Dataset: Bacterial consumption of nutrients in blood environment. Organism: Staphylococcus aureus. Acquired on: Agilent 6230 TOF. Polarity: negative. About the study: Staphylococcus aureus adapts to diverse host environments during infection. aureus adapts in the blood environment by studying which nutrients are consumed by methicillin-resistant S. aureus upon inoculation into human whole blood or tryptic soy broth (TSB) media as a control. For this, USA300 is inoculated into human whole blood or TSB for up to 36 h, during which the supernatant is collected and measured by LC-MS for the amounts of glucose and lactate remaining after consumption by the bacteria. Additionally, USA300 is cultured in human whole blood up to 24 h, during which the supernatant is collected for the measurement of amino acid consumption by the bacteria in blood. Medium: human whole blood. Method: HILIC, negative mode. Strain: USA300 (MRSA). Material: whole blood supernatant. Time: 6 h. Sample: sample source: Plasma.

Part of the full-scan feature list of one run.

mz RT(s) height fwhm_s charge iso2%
130.957 557 2.9e4 69 - -
810.690 558 7.9e3 72 1 -
450.829 559 1.2e4 52 - -
298.880 559 8.7e3 52 - -
234.101 560 7.9e3 40 - -
685.747 560 6.4e3 62 - -
758.680 560 6.1e3 35 - -
516.817 561 3.2e4 61 - -
618.753 561 9.8e3 41 - -
894.654 561 7.0e3 60 - -
120.926 561 6.7e3 28 - -
338.869 561 6.4e3 11 - -
214.919 562 1.0e4 48 - -
742.703 562 8.2e3 65 - -
1058.617 562 6.1e3 41 - -
1022.596 563 1.1e4 17 - -
590.753 564 8.6e3 62 - -
136.992 565 7.6e3 13 - -
933.603 565 6.8e3 37 1 -
837.692 565 6.8e3 49 - -
302.998 566 3.1e4 94 1 -
332.995 566 1.1e4 28 - -
466.804 567 6.8e3 50 - -
676.722 567 6.0e3 24 - -
1021.577 568 1.1e4 9 - -
1038.022 568 6.6e3 12 - -
728.731 568 6.2e3 47 - -
956.684 569 6.0e3 46 - -
744.712 570 6.8e3 42 - -
438.803 570 6.6e3 69 - -
660.745 570 6.1e3 66 - -
331.002 571 1.1e4 41 - -
726.727 571 8.6e3 76 - -
574.777 571 6.8e3 50 - -
182.987 572 9.2e3 83 - -
220.935 572 8.8e3 16 - -
896.656 573 6.2e3 49 - -
223.082 574 9.1e3 5 - -
354.841 574 8.1e3 69 - -
812.696 574 6.7e3 55 - -
940.660 574 6.2e3 15 - -
658.740 575 8.7e3 72 - -
878.672 577 6.4e3 50 - -
332.992 578 8.2e3 8 - -
422.828 578 7.1e3 58 - -
1021.606 580 1.1e4 10 - -
806.736 580 7.2e3 69 - -
212.919 581 3.3e4 26 - -
198.945 581 1.4e4 94 - -
269.089 581 1.0e4 29 - -
223.079 581 9.4e3 5 - -
496.906 582 6.0e3 17 - -
1038.005 583 7.8e3 13 - -
239.016 584 2.8e4 15 - -
344.961 584 8.7e3 11 - -
428.920 584 6.9e3 14 - -
412.946 584 6.2e3 15 - -
276.973 585 9.5e3 17 - -
265.092 585 9.1e3 11 - -
506.791 586 7.3e3 74 - -
177.066 586 6.5e3 9 - -
136.987 589 1.7e4 22 - -
266.935 590 1.1e4 27 - -
145.966 591 1.7e4 19 - -
507.338 591 1.1e4 150 - -
515.388 591 7.7e3 103 1 -
213.937 592 1.6e4 19 - -
1038.028 592 6.9e3 5 - -
722.779 592 6.8e3 94 - -
576.776 592 5.9e3 39 - -
514.892 593 6.1e3 136 - -
581.524 594 1.1e4 138 - -
422.830 594 8.4e3 65 - -
340.231 594 7.6e3 85 - -
644.766 594 6.3e3 59 - -
796.714 594 6.1e3 67 - -
788.766 595 9.2e3 116 - -
270.879 595 8.3e3 106 - -
157.010 595 6.2e3 9 - -
574.778 596 8.7e3 46 - -
1024.663 596 6.1e3 29 - -
138.018 598 2.0e4 132 - -
461.335 598 1.4e4 86 - -
256.129 598 9.5e3 10 - -
403.263 599 2.6e4 121 - -
118.930 599 1.5e4 132 - -
872.726 599 8.1e3 55 - -
136.992 600 1.5e4 6 - -
220.940 600 1.1e4 9 - -
262.909 600 8.2e3 48 - -
710.752 601 9.5e3 104 - -
490.818 601 9.2e3 110 - -
642.767 601 8.4e3 129 - -
678.803 601 6.4e3 22 - -
404.266 602 9.6e3 122 - -
111.862 602 9.6e3 13 - -
794.717 602 7.7e3 136 - -
694.775 602 7.1e3 14 - -
862.702 602 5.9e3 22 - -
220.945 603 1.2e4 31 - -
145.969 605 1.9e4 12 - -
194.100 606 1.3e4 48 - -
298.151 607 1.8e4 55 1 -
262.089 608 3.0e4 37 1 -
649.512 608 2.3e4 75 - -
220.950 608 1.2e4 8 - -
575.327 608 1.1e4 76 - -
177.063 608 9.8e3 38 - -
251.097 608 9.1e3 50 - -
632.880 608 6.9e3 14 - -
496.909 608 6.8e3 14 - -
160.954 608 6.4e3 30 - -
732.810 608 6.1e3 9 - -
366.138 609 2.0e4 45 - -
260.998 609 1.8e4 13 - -
328.984 609 1.1e4 10 - -
296.977 609 9.7e3 72 - -
412.947 609 9.6e3 13 - -
480.132 609 9.6e3 17 - -
428.921 609 6.8e3 12 - -
151.050 610 3.0e4 109 - -
364.086 610 2.6e4 24 - -
223.050 610 1.2e4 5 - -
226.049 610 1.1e4 15 - -
276.973 610 1.0e4 9 - -
124.989 610 8.1e3 43 - -
480.933 610 7.9e3 12 - -
256.953 610 7.2e3 35 - -
248.040 610 7.0e3 25 - -
66.000 610 6.8e3 100 - -
418.883 610 6.6e3 124 - -
716.834 610 6.4e3 9 - -
90.130 611 1.2e4 4 - -
344.963 611 1.2e4 13 - -
211.083 611 9.7e3 121 - -
208.971 611 9.1e3 27 - -
270.073 611 8.5e3 14 - -
105.960 611 8.3e3 138 - -
564.895 611 7.5e3 14 - -
251.101 611 7.3e3 8 - -
334.927 611 6.7e3 58 - -
648.853 611 6.5e3 9 - -
486.873 611 5.9e3 50 - -
250.118 612 1.1e4 12 - -
326.186 612 7.8e3 73 - -
250.965 612 6.2e3 39 - -
174.958 612 6.2e3 43 - -
498.915 612 6.1e3 159 - -
1022.673 613 8.0e3 9 - -
157.010 613 6.7e3 24 - -
362.944 613 6.4e3 13 - -
214.008 613 6.3e3 23 - -
253.034 613 6.1e3 11 - -
224.995 613 6.1e3 15 - -
144.922 614 1.6e4 64 - -
266.937 614 1.1e4 11 - -
242.021 614 8.3e3 113 - -
112.039 615 2.8e4 90 - -
111.855 616 1.1e4 11 - -
172.949 616 6.8e3 22 - -
206.961 617 7.7e3 58 - -
300.070 617 6.7e3 13 - -
253.093 618 1.7e4 33 - -
297.150 618 1.6e4 39 - -
240.088 618 1.6e4 110 - -
207.087 618 1.2e4 27 - -
270.077 618 8.6e3 9 - -
322.084 618 7.7e3 23 - -
91.558 618 6.1e3 6 - -
312.170 619 9.2e3 151 - -
1065.925 619 7.6e3 71 - -
710.754 619 7.6e3 45 1 -
856.746 619 7.3e3 28 - -
629.380 619 6.8e3 63 - -
579.380 620 1.1e4 162 1 -
208.969 620 8.2e3 9 - -
638.818 620 6.3e3 57 - -
193.084 620 6.0e3 65 - -
339.227 621 2.6e4 119 - -
186.917 621 1.2e4 137 - -
124.990 621 9.3e3 6 - -
496.306 621 7.5e3 50 - -
522.321 621 7.2e3 51 - -
217.014 621 7.2e3 20 - -
856.752 621 6.6e3 77 - -
196.025 621 6.6e3 59 - -
301.067 622 1.4e4 81 - -
650.515 622 1.0e4 76 - -
497.302 622 7.6e3 52 - -
940.672 622 6.7e3 19 - -
780.743 622 6.0e3 12 - -
813.469 623 3.2e4 72 1 21
208.975 623 8.8e3 11 - -
1038.011 623 7.6e3 23 - -
560.803 623 6.1e3 86 - -
220.945 624 1.5e4 34 - -
379.142 624 6.6e3 12 - -
495.302 625 1.8e4 52 - -
136.992 625 1.6e4 15 - -
90.133 625 1.1e4 11 - -
